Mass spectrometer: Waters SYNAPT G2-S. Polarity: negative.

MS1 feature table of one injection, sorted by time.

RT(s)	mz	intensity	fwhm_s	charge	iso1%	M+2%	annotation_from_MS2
390	674.317	5.3e3	29	-	-	-
390	409.109	3.9e3	32	-	-	-
390	291.120	3.1e3	20	-	-	-
390	301.164	2.2e3	25	-	-	-
390	209.118	1.6e3	41	-	-	-
390	155.108	1.5e3	29	-	-	-
394	113.024	1.8e4	29	1	7	-
394	651.382	1.0e4	29	-	-	-
394	407.278	9.5e3	25	-	-	-
394	474.174	6.4e3	25	-	-	-
394	373.148	6.3e3	24	-	-	-
394	424.141	5.2e3	13	-	-	-
394	417.175	3.9e3	17	1	26	-
394	463.252	3.1e3	25	-	-	-
394	327.216	2.4e3	17	-	-	-
394	411.236	2.4e3	34	-	-	-
394	415.159	1.7e3	36	-	-	-
394	247.095	1.6e3	36	-	-	-
399	343.138	7.8e4	20	-	-	-
399	411.201	5.8e4	15	-	-	-
399	479.227	5.2e4	24	-	-	-
399	389.180	3.7e4	15	1	20	-
399	464.299	3.4e4	15	1	27	-
399	429.211	2.9e4	12	1	27	-
399	329.159	2.6e4	24	1	19	-
399	175.025	2.4e4	29	1	7	-
399	523.253	1.9e4	15	-	-	-
399	411.125	1.7e4	24	-	-	-
399	413.199	1.7e4	20	-	-	-
399	167.108	1.5e4	20	-	-	-
399	509.273	1.4e4	15	-	-	-
399	429.175	1.3e4	15	-	-	-
399	505.263	1.1e4	20	1	27	-
399	443.191	1.0e4	15	-	-	-
399	413.180	8.4e3	37	1	21	-
399	369.172	7.1e3	20	-	-	-
399	331.139	6.8e3	15	-	-	-
399	387.237	5.4e3	15	-	-	-
399	267.123	5.1e3	15	-	-	-
399	427.159	4.9e3	29	-	-	-
399	687.283	4.4e3	20	-	-	-
399	368.115	4.2e3	24	-	-	-
399	403.195	3.8e3	34	1	29	-
399	547.213	3.4e3	41	-	-	-
399	533.294	3.3e3	15	-	-	-
399	313.164	3.1e3	24	-	-	-
399	253.180	3.1e3	17	-	-	-
399	497.200	2.8e3	15	-	-	-
399	379.211	2.8e3	25	-	-	-
399	299.185	2.6e3	61	-	-	-
399	255.159	2.2e3	62	-	-	-
402	352.085	3.2e5	17	1	15	-	C16H18NO6S-
402	272.128	5.4e4	20	1	16	-	C16H18NO3-
402	415.196	3.5e4	17	1	22	-
402	375.147	1.7e4	17	-	-	-
402	341.123	1.6e4	29	-	-	-
402	215.128	6.9e3	17	-	-	-
402	643.367	5.8e3	12	1	38	-
402	507.221	5.4e3	17	1	32	-
402	437.178	5.3e3	20	1	23	-
402	367.211	4.8e3	17	-	-	-
402	314.141	3.7e3	37	-	-	-
402	611.340	3.3e3	29	-	-	-
402	483.185	2.8e3	20	-	-	-
402	181.123	2.3e3	17	-	-	-
402	485.236	2.0e3	61	1	26	-
406	249.112	9.1e3	15	-	-	-
406	623.328	9.0e3	24	-	-	-
406	527.247	7.5e3	24	-	-	-
406	487.252	5.7e3	20	1	45	-
406	315.180	5.0e3	15	-	-	-
406	532.309	4.9e3	20	-	-	-
406	495.183	2.8e3	25	-	-	-
406	370.131	2.6e3	20	-	-	-
406	405.211	2.1e3	25	-	-	-
411	435.222	2.9e4	20	-	-	-
411	481.206	2.2e4	17	1	25	-
411	225.113	2.1e4	17	-	-	-	C12H17O4-
411	427.195	2.1e4	20	1	23	-
411	227.129	1.5e4	17	-	-	-
411	271.155	1.2e4	17	-	-	-
411	441.174	9.8e3	12	-	-	-
411	511.252	8.9e3	25	1	24	-
411	592.346	8.5e3	20	-	-	-
411	457.205	5.7e3	29	1	22	-
411	459.221	5.5e3	20	1	34	-
411	293.137	3.3e3	17	-	-	-
411	391.233	2.6e3	29	-	-	-
411	346.168	2.3e3	20	-	-	-
411	409.221	2.2e3	29	-	-	-
411	211.134	2.1e3	45	-	-	-
411	227.164	2.1e3	37	-	-	-
411	515.282	2.0e3	42	-	-	-
411	453.211	1.9e3	25	-	-	-
411	349.201	1.8e3	29	-	-	-
411	451.193	1.7e3	29	-	-	-
411	531.276	1.6e3	49	-	-	-
411	333.206	1.5e3	29	-	-	-
414	565.299	3.9e4	17	1	33	-
414	331.175	3.5e4	12	-	-	-	C16H27O7-
414	613.356	1.4e4	20	-	-	-
414	509.273	1.1e4	22	-	-	-
414	405.249	5.3e3	20	1	24	-
414	462.285	4.5e3	29	1	34	-
414	419.191	4.0e3	13	-	-	-
414	193.123	3.9e3	29	-	-	-
414	280.621	3.9e3	54	2	33	-
414	507.259	3.1e3	17	-	-	-
414	407.279	2.8e3	17	-	-	-
414	251.164	2.7e3	17	-	-	-
414	297.181	2.5e3	20	-	-	-
414	333.155	2.4e3	12	-	-	-
414	513.266	2.0e3	42	-	-	-
414	327.181	1.7e3	29	-	-	-
414	339.180	1.6e3	22	-	-	-
419	567.315	1.1e5	17	1	31	-
419	429.175	4.6e4	17	1	21	-
419	589.296	2.2e4	17	-	-	-
419	461.237	1.7e4	17	1	22	71
419	583.310	1.6e4	24	1	34	-
419	469.225	1.0e4	13	-	-	-
419	467.263	9.3e3	24	1	27	-
419	213.149	7.3e3	12	-	-	-
419	253.144	6.8e3	17	-	-	-
419	511.215	6.3e3	12	-	-	-
419	302.143	5.2e3	17	-	-	-
419	497.274	4.9e3	17	1	52	-
419	605.289	3.9e3	17	-	-	-
419	641.353	3.8e3	17	-	-	-
419	401.215	3.5e3	17	-	-	-
419	299.147	3.2e3	13	-	-	-
419	483.219	3.1e3	25	-	-	-
419	431.227	2.6e3	41	1	20	-
419	287.611	2.6e3	17	2	27	-
419	491.226	2.4e3	25	-	-	-
419	329.196	2.2e3	17	-	-	-
419	241.180	1.6e3	20	-	-	-
422	367.157	7.1e4	20	-	-	-
422	511.289	4.6e4	17	1	30	-
422	627.372	1.4e4	20	1	36	-
422	446.289	8.8e3	17	-	-	-
422	625.340	8.8e3	24	-	-	-
422	226.144	7.6e3	17	-	-	-
422	251.128	5.1e3	17	-	-	-
422	441.210	4.7e3	29	1	33	-
422	539.283	2.2e3	28	-	-	-
422	463.194	1.5e3	20	-	-	-
427	417.212	1.4e5	15	1	19	-
427	528.261	9.1e4	12	1	29	8	C26H42NO8S-
427	345.154	3.6e4	17	1	18	-
427	267.124	3.3e4	15	-	-	-
427	391.196	1.8e4	17	1	21	-
427	193.035	1.7e4	15	1	8	-
427	448.305	1.7e4	32	1	28	-
427	439.194	1.6e4	15	1	20	-
427	419.224	8.3e3	15	-	-	-
427	413.141	7.5e3	20	-	-	-
427	169.123	6.0e3	37	-	-	-
427	551.246	4.3e3	15	-	-	-
427	509.237	3.9e3	29	1	31	-
427	229.144	3.3e3	24	-	-	-
427	238.077	2.6e3	25	2	29	-
427	245.067	1.9e3	20	2	26	-
427	311.168	1.8e3	40	-	-	-
431	465.248	3.7e5	12	1	25	-
431	533.235	3.1e4	17	-	-	-
431	607.347	1.3e4	12	1	37	9
431	413.217	6.7e3	17	-	-	-
431	437.142	4.2e3	12	-	-	-
431	493.242	3.9e3	20	1	32	-
431	343.175	3.7e3	17	-	-	-
431	392.116	3.1e3	20	-	-	-
431	455.227	2.3e3	33	-	-	-
431	285.171	1.7e3	20	-	-	-
434	509.274	4.4e4	20	-	-	-
434	378.101	4.3e4	12	-	-	-
434	224.062	6.6e3	25	2	21	-
434	301.164	6.0e3	24	-	-	-
434	419.264	2.4e3	20	1	24	-
434	433.242	1.6e3	28	-	-	-
434	323.147	1.6e3	25	-	-	-
434	369.226	1.5e3	74	-	-	-
439	471.240	1.4e5	12	1	24	8
439	369.173	1.0e5	17	1	18	13
439	511.252	1.3e4	20	1	34	-
439	443.227	8.5e3	17	1	22	-
439	495.258	6.2e3	25	1	27	-
439	353.232	2.4e3	37	1	25	-
439	495.221	2.0e3	40	-	-	-
439	465.208	1.9e3	25	-	-	-
439	516.287	1.6e3	20	-	-	-
439	469.243	1.6e3	33	1	25	-
443	446.289	3.0e5	12	1	25	-	C26H40NO5-
443	514.275	2.5e4	17	-	-	-
443	467.263	1.5e4	17	1	28	-
443	444.273	4.5e3	28	1	48	-
443	447.257	2.3e3	33	-	-	-
443	463.253	2.2e3	20	-	-	-
443	183.139	2.2e3	21	-	-	-
443	315.180	1.8e3	20	-	-	-
